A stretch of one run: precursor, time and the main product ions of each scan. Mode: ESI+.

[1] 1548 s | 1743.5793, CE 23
245.8559 100.00
649.4452 97.75

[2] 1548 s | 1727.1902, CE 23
202.0782 100.00
1048.5153 21.53
440.6328 20.74
180.7629 20.51
172.0303 20.36
419.2742 20.00
407.0367 18.68

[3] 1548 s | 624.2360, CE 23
88.9781 100.00
84.1160 78.76
382.9755 75.78
260.2982 72.56
262.2300 70.02
188.2261 65.87
210.9288 65.58
212.0148 63.23

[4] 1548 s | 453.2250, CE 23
453.2249 100.00
202.0894 52.25
436.9611 32.69
261.9476 31.74
405.0674 27.95
133.8559 26.88
201.1119 26.03
168.1698 25.66
97.0308 25.20
108.1168 24.72

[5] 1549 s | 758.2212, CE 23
299.0617 100.00
503.1068 72.90
429.0891 66.70
355.0696 46.39
415.0372 44.31
359.0285 42.87
281.0505 36.52
239.0951 24.28
341.0186 17.91
221.0846 17.69

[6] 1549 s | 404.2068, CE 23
202.0894 100.00
228.9643 78.96
337.9915 55.18
263.8819 50.15
194.0081 48.63
311.1024 48.24
64.9058 47.95
201.0520 45.31

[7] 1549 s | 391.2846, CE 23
228.9718 100.00
228.9573 86.13
145.0692 48.95
145.9670 47.71
177.8183 44.75

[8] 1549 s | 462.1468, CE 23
79.9657 100.00
233.1641 94.04
76.0627 92.33
327.3926 89.89
114.0193 88.38
177.0521 87.84

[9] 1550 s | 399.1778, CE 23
399.1774 100.00
346.0157 2.46
262.7381 2.24
121.8667 2.22

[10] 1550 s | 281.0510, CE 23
228.9662 100.00
281.0511 38.77
106.8631 14.32
88.9782 13.64

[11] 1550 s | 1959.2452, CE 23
1879.7079 100.00
447.3198 87.21
880.8701 71.97
167.0284 67.82

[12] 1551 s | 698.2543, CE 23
202.0893 100.00
228.9696 68.60
88.9782 66.70
264.8279 55.81
295.1036 55.32
369.1208 54.83
301.7972 50.44
80.9476 50.10
332.3355 50.05
101.8948 49.41

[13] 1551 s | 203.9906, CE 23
203.9908 100.00
195.0374 25.63
99.8728 21.97
59.9160 21.62

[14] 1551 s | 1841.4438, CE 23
1097.6937 100.00
734.8076 99.71
390.1095 99.27
544.4161 98.93
683.1453 97.46
1391.6582 97.36
396.6577 93.55
204.2220 91.36
301.0289 89.40
232.9332 86.33

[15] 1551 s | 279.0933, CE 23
279.0931 100.00
149.8922 4.92
112.8596 4.69
256.2857 4.33

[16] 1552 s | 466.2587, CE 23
74.0915 100.00
228.9723 99.12
69.1572 94.34
117.8014 82.62
125.4837 81.54
97.4515 77.49
86.7242 63.82

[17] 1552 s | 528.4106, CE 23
66.9585 100.00
482.8082 89.31
79.9708 87.60
472.6859 84.33

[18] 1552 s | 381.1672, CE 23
381.1668 100.00
202.0894 12.33
137.8705 5.80
50.9162 5.70
206.2359 5.67
56.9341 5.55
137.1243 5.43
74.9991 5.35
53.9674 5.27

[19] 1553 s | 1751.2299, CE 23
1339.8342 100.00
1714.7554 90.62
879.6508 86.18
1266.1442 83.74
1044.9866 83.64
244.7679 78.76
483.4846 77.88
275.6908 74.02
175.7003 72.36
602.9112 71.04

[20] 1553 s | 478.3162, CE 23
228.9645 100.00
441.1732 61.18
217.2567 54.64
373.2658 52.39
99.8975 51.81
329.2844 51.76
294.3415 50.54
364.8348 49.37
382.4391 48.49
102.1361 48.05

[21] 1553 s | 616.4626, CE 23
202.0893 100.00
182.8878 53.37
68.9485 46.48
525.9259 45.80
95.9777 43.77
64.9774 42.41

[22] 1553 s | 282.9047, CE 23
66.2655 100.00
94.7101 97.80
61.2167 95.37
170.2708 94.66
196.7513 94.42
58.4398 93.88
63.9744 92.04
91.8073 90.14
76.4201 89.79
72.4985 88.00

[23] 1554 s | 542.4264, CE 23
275.9711 100.00
228.9683 98.93
89.9176 91.80
473.0494 90.14
425.4277 89.06
87.9630 88.87
483.9426 86.82
69.8873 83.35

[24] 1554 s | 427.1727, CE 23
427.1739 100.00
248.0593 28.00
184.0561 27.49
135.1655 23.99

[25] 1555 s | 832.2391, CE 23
355.0698 100.00
299.0622 36.50
281.0513 18.18
221.0848 15.61
239.0952 13.92
415.0363 13.73
281.8394 12.99
228.9629 11.51
780.8250 10.65
112.8608 10.14

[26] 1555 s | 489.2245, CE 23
489.2250 100.00
202.0895 9.32
140.0024 5.15
228.9639 4.83
101.9696 4.77
281.0573 4.69
95.8961 4.61
411.8096 4.58

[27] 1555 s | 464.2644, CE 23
202.0659 100.00
228.9684 54.44
341.6635 51.66
68.9528 48.88
427.9415 47.95
88.9783 46.46
291.9162 44.02
93.9955 43.14

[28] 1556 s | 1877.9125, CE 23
228.9716 100.00
228.9560 45.02
202.0894 44.07
1821.1545 29.79
1024.7350 25.81
491.2077 24.49
214.2566 23.63

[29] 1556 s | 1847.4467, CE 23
793.9673 100.00
983.6789 94.19
239.9768 88.82
562.3035 85.89
181.8345 82.52
169.1953 81.25
235.5699 79.15
367.7334 79.15
992.4171 75.49
278.8839 74.85

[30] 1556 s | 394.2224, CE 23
233.1109 100.00
92.1094 93.81
119.0594 93.39

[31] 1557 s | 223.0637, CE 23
223.0628 100.00
207.0325 24.44
93.8882 21.46
112.9438 18.03
165.9001 18.01
201.1429 17.99

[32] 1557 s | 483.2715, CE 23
228.9656 100.00
139.8324 22.72
370.8878 22.45
306.9421 22.06
345.8481 21.91
123.9228 21.73
277.7905 20.81
247.7536 19.71

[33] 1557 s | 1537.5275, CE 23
848.1052 100.00
411.6011 96.78
1176.3092 93.36
1203.2288 91.46
1163.0580 88.87
637.0255 80.96
201.9860 77.25
233.1104 76.90
157.6419 76.32

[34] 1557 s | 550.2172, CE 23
88.9781 100.00
101.0758 72.41
449.7610 69.09
375.8648 68.02
201.8123 65.38
447.5157 64.70
375.6929 64.65
254.8246 64.06
73.0817 63.67
126.0653 62.74

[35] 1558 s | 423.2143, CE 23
423.2141 100.00
202.0896 11.05
109.1222 6.33
106.0408 6.16
263.8438 5.70
102.0458 5.44
149.9185 5.35

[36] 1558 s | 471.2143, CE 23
471.2135 100.00
275.9806 17.68
228.9674 17.66
142.9723 15.75
296.0931 15.65
165.7936 15.27
363.1207 15.19
181.1952 14.77
85.0081 14.62
61.8927 14.56

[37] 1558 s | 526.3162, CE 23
402.8470 100.00
100.9495 96.97
274.8888 96.39
481.1111 93.80
81.0369 88.92

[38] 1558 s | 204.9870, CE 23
204.9869 100.00
88.9781 16.97
173.1797 12.21
60.0485 11.45
54.9078 11.05

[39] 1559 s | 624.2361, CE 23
102.0966 100.00
461.9983 99.66
347.6606 98.00
296.9047 97.12
199.8015 96.48
74.0154 95.21
128.9556 91.70
200.0717 88.28
346.1393 84.62
130.9470 84.13

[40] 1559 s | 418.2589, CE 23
228.9735 100.00
228.9579 63.92
202.0894 39.38
284.1427 31.30
122.1503 31.13
268.9884 26.37
338.3738 25.81
257.9393 23.71

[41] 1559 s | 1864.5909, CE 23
202.0890 100.00
233.1062 98.49
1319.3521 92.72
228.9658 86.08
332.8966 85.94
310.2713 85.30
881.3930 84.67
634.9663 83.50
1830.9073 82.08
899.6876 78.86

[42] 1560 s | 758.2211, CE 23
299.0616 100.00
503.1069 60.45
429.0884 56.84
355.0699 48.71
281.0511 44.41
359.0284 41.46
415.0371 36.01
221.0847 22.31
239.0952 17.75
167.0553 9.23

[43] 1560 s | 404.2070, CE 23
111.0207 100.00
76.9032 97.41
55.0627 93.75
359.2139 92.33
222.7416 87.01
249.7504 85.01

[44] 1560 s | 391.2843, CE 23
228.9665 100.00
298.8679 17.25
51.5155 16.77
100.7462 16.08
95.5290 15.97
53.6696 15.61
61.3069 15.12
259.5084 15.11
59.1907 15.05
56.7524 14.86

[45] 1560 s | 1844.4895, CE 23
228.9736 100.00
228.9580 95.61
202.0894 55.57
1367.8180 47.05
1375.9066 42.48
542.6492 40.80
1030.5652 40.45
1046.3356 38.92
867.4917 36.99
669.3480 35.79

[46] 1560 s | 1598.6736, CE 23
705.2910 100.00
369.9511 98.54
473.4368 92.19
362.2442 91.11
206.5463 90.92
330.6724 89.75
379.6180 85.94
175.9345 82.81
169.8154 76.46

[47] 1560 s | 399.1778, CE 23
399.1776 100.00
228.9696 5.04
269.8271 2.66
75.8855 2.54
130.9225 2.35
70.9266 2.33

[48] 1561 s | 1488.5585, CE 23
202.0775 100.00
572.2846 19.10
396.8385 18.38
207.8027 18.01
302.2565 17.59
396.8013 16.49

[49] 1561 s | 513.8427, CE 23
202.0776 100.00
228.9677 20.63
445.6524 19.14
223.9145 18.19
71.0219 17.58
345.8645 13.72
96.0072 13.38

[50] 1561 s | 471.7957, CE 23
202.0781 100.00
280.7813 17.79
186.0144 17.05
337.3817 16.74
265.0691 16.69
457.1062 16.58
167.7971 15.87

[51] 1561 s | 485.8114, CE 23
202.0775 100.00
436.1012 23.18
321.8237 20.67
456.8996 20.43
349.2876 18.71

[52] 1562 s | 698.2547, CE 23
202.0781 100.00
295.1039 24.34
369.1209 24.05
300.3376 20.12
230.1991 17.42
203.0816 16.30
501.5518 15.91
115.9949 15.73

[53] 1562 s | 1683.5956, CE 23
202.0778 100.00
734.3878 23.95
229.9150 19.95
1230.6843 19.03
879.0803 18.82
499.3363 18.81
516.1531 17.82
270.4613 17.80
890.0295 17.59
632.8760 17.22

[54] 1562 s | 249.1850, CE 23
202.0776 100.00
249.1851 67.14
55.9664 19.18
129.1223 17.13
138.1421 16.92
55.0071 16.41

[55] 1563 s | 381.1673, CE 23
381.1672 100.00
202.0779 41.50
228.9590 8.73
198.1693 7.96
135.1536 7.09
362.2277 6.96
300.7589 6.96

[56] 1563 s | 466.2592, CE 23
202.0775 100.00
148.1565 22.58
203.0829 20.15
370.3354 19.70
429.8411 18.18

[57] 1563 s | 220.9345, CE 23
202.0780 100.00
90.9768 60.60
82.9091 18.46
94.9410 17.83
161.8926 16.96
54.0412 16.94
94.9452 16.63
147.0092 16.16
100.9933 15.60

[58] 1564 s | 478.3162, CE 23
104.9631 100.00
135.0091 88.38
159.9371 81.05
66.9199 78.08
108.9230 75.98
65.9430 75.24
60.9582 70.31

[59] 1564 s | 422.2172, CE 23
202.0893 100.00
116.8600 53.47
239.2306 47.97
111.1271 45.43

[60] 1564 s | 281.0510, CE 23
281.0510 100.00
202.0893 39.26
105.8770 25.39
75.0511 22.95

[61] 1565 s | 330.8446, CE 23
228.9698 100.00
126.0015 55.71
237.2468 55.13
56.0445 54.98
101.9375 50.93
71.0188 50.88
61.0701 47.36

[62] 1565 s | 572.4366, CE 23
202.0894 100.00
173.7878 58.74
149.8480 56.25
263.9866 49.68
405.4968 49.66

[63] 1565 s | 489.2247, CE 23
489.2246 100.00
388.2860 6.01
294.8193 5.66
192.8353 5.36
86.0014 5.32
389.3658 5.29
397.0282 5.14
84.9916 5.07
148.8583 5.03

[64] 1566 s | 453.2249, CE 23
453.2262 100.00
228.9682 49.37
50.9528 35.01
94.0635 34.08

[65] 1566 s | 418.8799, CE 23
202.0894 100.00
67.9982 57.91
350.1098 57.28
170.9501 55.08

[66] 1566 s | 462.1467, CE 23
62.2330 100.00
117.6968 86.87
257.4019 82.62
84.0657 79.20
79.8559 78.32
50.2131 77.44
190.7456 77.15
61.6948 76.66
171.7727 75.00
54.8413 74.41

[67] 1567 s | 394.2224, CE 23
202.0892 100.00
76.0608 76.96
88.9782 69.44
134.0500 66.33
365.1270 64.97
275.7316 62.65
198.9567 59.18
98.1081 58.50

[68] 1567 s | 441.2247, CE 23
441.2242 100.00
228.9709 15.61
168.6882 3.12
75.5260 3.11
78.5131 3.08
208.8339 2.98
337.5491 2.89

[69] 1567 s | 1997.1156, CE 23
228.9606 100.00
1708.7328 89.40
241.8496 87.84
374.3421 83.35
710.9661 83.35
1684.9310 80.76
1139.4203 78.81
158.8721 75.44
175.3611 72.80
319.0079 70.65

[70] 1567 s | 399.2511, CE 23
297.7032 100.00
111.0173 97.44
223.2114 93.07

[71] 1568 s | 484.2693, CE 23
228.9701 100.00
157.0855 76.03
397.2537 73.80
139.0840 70.47

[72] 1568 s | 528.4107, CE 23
228.9671 100.00
202.0893 92.09
150.8663 61.57
435.6542 59.33
189.0672 55.91
67.0861 54.98
503.1680 52.49
71.0946 50.00
213.1293 49.37

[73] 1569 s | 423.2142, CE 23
423.2141 100.00
73.5807 6.79
66.7500 6.75
122.0214 6.65
88.4183 5.96
94.5647 5.80
68.0676 5.67
64.1000 5.32

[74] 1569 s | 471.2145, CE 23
471.2132 100.00
202.0894 36.35
256.3123 16.58
345.7298 16.00
188.9845 15.06
74.0977 15.00
89.0111 14.64

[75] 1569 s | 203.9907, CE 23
203.9906 100.00
111.7268 23.77
53.4203 23.43
60.3814 22.42
119.3280 22.00
72.6031 21.43
50.8443 21.09
48.7287 19.75
61.1165 19.16

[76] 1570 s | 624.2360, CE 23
202.0894 100.00
141.0186 59.18
558.5677 58.40
88.9782 56.35
347.3920 52.98
275.1885 52.10

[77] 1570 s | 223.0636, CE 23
223.0639 100.00
202.0893 36.45
104.9666 20.23
76.0583 18.79
213.9261 18.36

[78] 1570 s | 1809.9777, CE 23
1757.5839 100.00
930.1680 86.33
1753.3859 85.40
228.1170 84.67
503.2274 83.94
1005.0118 82.91
600.1234 82.28
186.2685 80.81
215.1767 75.00
224.5751 73.39

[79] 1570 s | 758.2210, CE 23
299.0617 100.00
429.0885 64.65
503.1066 54.79
415.0360 44.07
355.0703 37.50
359.0288 35.69
281.0508 27.12
239.0953 23.83
225.0431 16.15
221.0845 15.99

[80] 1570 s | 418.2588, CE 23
88.9781 100.00
105.1007 64.26
89.9537 62.30
80.8783 60.69

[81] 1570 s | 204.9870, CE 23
204.9867 100.00
202.0894 31.70
88.9783 20.73
107.0040 14.81
81.0606 13.89

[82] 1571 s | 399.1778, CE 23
399.1774 100.00
94.0351 2.21
130.9126 2.18
356.4138 2.10
134.0338 2.01

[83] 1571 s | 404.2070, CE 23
228.9680 100.00
302.9010 49.58
262.9137 46.29
214.9281 41.87
277.8324 38.11

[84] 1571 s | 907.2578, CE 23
228.9658 100.00
202.0894 32.13
355.0693 31.35
239.0957 22.74
899.3533 20.59
356.0704 19.65
752.9486 18.92
651.6449 17.75

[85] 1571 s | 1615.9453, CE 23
202.0893 100.00
836.0875 63.13
209.4790 56.40
280.3682 56.25
392.7267 54.25
173.7980 54.00
177.3168 51.95
624.3145 51.61
238.7451 50.10
358.7768 49.41

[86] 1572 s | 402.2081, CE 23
202.0894 100.00
326.1085 65.38
96.9228 61.62
130.9413 60.94
237.0624 60.60
282.7831 59.96
263.8077 59.57
397.2471 55.62

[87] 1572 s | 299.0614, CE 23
228.9695 100.00
225.1274 37.23
88.3327 21.61
97.5091 20.42
127.2764 20.17
108.7537 20.00
180.7463 18.62
105.1685 16.77

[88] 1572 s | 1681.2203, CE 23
1297.3140 100.00
497.4645 94.14
1030.1134 89.45
184.9242 83.84
825.4069 78.03
202.2757 71.14
194.7076 71.09
208.4557 69.82

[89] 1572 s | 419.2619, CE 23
228.9656 100.00
103.4170 23.61
57.1626 21.59
195.6462 20.90
114.6629 20.62
216.1237 19.89
52.7718 19.81
324.5454 19.46
142.2871 18.25
138.8094 16.91

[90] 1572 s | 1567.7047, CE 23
202.0892 100.00
171.3812 62.01
702.4951 61.47
488.1654 59.91
234.2430 57.08
287.4425 57.08
621.3145 56.54
723.2258 56.40
188.3285 55.81
593.3216 54.20

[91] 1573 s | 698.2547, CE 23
221.0846 100.00
102.0415 63.48
165.1512 60.50
389.8972 59.38
94.1319 57.86
82.0194 56.69
444.8561 55.42
275.7642 54.83

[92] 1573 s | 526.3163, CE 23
228.9682 100.00
110.7657 77.44
65.7822 66.85
426.0522 64.50
206.7083 63.82
64.6613 62.40
58.8821 60.79
173.1288 60.60
84.2328 55.91
81.2802 54.10

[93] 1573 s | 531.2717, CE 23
531.2704 100.00
228.9688 27.91
461.1479 26.10
373.6638 25.02
218.2371 23.50
187.8264 23.38

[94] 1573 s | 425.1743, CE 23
425.1742 100.00
77.0027 30.71
417.4185 30.65
265.2097 28.51
329.2863 26.43
123.0470 25.69
112.0240 25.24

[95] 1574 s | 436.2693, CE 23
228.9610 100.00
69.0053 77.49
88.9782 77.49
330.2323 76.86
103.0226 70.61
129.9141 68.26
178.8862 67.14

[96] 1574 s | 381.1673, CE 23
381.1668 100.00
58.0028 5.86
146.0855 5.28
356.8435 5.06
60.0530 5.00
228.2873 5.00
112.0662 4.76
116.8499 4.74

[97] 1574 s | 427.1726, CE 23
427.1724 100.00
202.0894 26.56
97.9176 16.89
228.9690 16.37
53.9314 15.78
211.0403 14.86
252.9230 14.58
142.8276 14.50
94.0326 14.29
153.9256 14.03

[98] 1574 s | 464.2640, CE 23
162.0580 100.00
397.9433 88.82
152.0461 88.53
193.0365 87.01
70.0026 86.18
153.0901 84.77
172.8364 83.59
95.9404 80.18
56.9136 78.66
52.9076 75.44

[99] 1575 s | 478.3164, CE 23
228.9671 100.00
460.3702 75.98
138.9290 75.93
392.0553 71.88
334.7147 70.46
86.0634 68.60
146.9206 68.55
315.0103 67.04
288.9535 61.77

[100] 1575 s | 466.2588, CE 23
202.0893 100.00
449.2842 56.30
303.7275 54.59
192.2458 54.39
228.9661 51.07
147.8096 49.07
54.9201 44.92
366.1436 44.43

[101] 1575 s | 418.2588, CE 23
202.0895 100.00
88.9782 84.47
67.9012 62.21
55.0123 57.32
108.8839 54.54
51.0740 52.98

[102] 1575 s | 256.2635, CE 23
256.2633 100.00
228.9668 0.54

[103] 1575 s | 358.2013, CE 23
358.2012 100.00
245.9202 55.37
324.7091 51.06
78.0356 47.79
97.9130 46.81
52.0175 46.28

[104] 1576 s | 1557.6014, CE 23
184.2946 100.00
1155.9663 92.24
332.5569 78.03
362.4019 76.51
283.3431 74.85

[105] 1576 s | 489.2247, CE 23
489.2250 100.00
202.0893 7.41
244.8817 4.29
70.9635 4.27
279.1056 4.26
52.9353 3.95
151.1595 3.87

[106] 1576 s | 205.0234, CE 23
205.0232 100.00
88.9781 9.89
164.8600 9.71
136.0997 7.44

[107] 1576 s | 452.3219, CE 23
228.9655 100.00
374.2502 92.87
415.7838 90.58
136.8816 75.68
327.0236 75.29
257.2862 70.07

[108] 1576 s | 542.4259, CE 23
202.0778 100.00
133.0861 22.09
118.9450 17.63
83.0387 17.05
235.7597 16.89
206.8546 16.82
151.9388 15.67
93.0282 15.04
69.9137 14.92

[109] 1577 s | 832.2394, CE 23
355.0703 100.00
202.0773 52.00
299.0622 35.35
239.0946 14.67
429.0870 13.17
415.0364 12.85
281.0503 11.66
221.0853 11.16
602.7038 10.27
661.5206 10.03

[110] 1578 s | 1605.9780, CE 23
202.0779 100.00
1180.6222 25.24
741.9861 23.44
1221.7167 22.14
528.9349 22.01
687.3867 21.70
426.5782 21.01
1044.4906 19.96
286.8891 19.95
953.2078 19.65

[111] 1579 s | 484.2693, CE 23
202.0776 100.00
484.2746 97.61
423.9283 18.01
148.1857 16.10
188.8679 15.97
79.9316 15.41
148.0656 13.45

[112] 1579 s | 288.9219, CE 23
202.0774 100.00
220.9349 35.72
228.9720 31.93
228.9591 27.17
90.9768 23.43
64.8837 21.73
254.2274 21.47
57.0835 20.67
94.0568 18.66
85.8729 17.40

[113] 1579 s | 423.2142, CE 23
423.2137 100.00
228.9718 4.50
57.0647 4.08
228.9588 4.01
288.0421 3.86
147.1499 3.80
193.2495 3.70
368.1525 3.69
176.1423 3.58
263.2699 3.53

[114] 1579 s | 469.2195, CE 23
469.2197 100.00
86.8903 20.50
364.7199 16.94
248.1909 16.85
88.9783 16.25
416.7194 14.89

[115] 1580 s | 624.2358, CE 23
345.1139 100.00
91.9324 98.68
72.9424 98.24
356.1964 97.07
454.8510 95.36
137.9280 91.50

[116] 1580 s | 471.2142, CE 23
471.2145 100.00
228.9701 9.81
449.9181 8.21
105.9475 8.18
60.8907 7.65
117.0032 7.52
83.0762 7.23
123.1153 6.66

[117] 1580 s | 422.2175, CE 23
228.9614 100.00
310.9974 90.77
58.8952 90.09
136.1118 89.84
340.8235 86.13
106.9480 83.50

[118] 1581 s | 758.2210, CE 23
299.0618 100.00
429.0887 74.07
503.1074 69.24
359.0285 56.98
355.0705 48.88
281.0511 40.09
415.0363 39.72
239.0956 20.07
221.0850 18.77
149.0449 14.06

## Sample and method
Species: Homo sapiens
Acquired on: Thermo Orbitrap Exploris 240
Treatment: HCMV infection (TB40/E-GFP)
Strain: HFF-hTERT fibroblasts
Time: 24 hours post infection
Material: cultured fibroblast cells
Project: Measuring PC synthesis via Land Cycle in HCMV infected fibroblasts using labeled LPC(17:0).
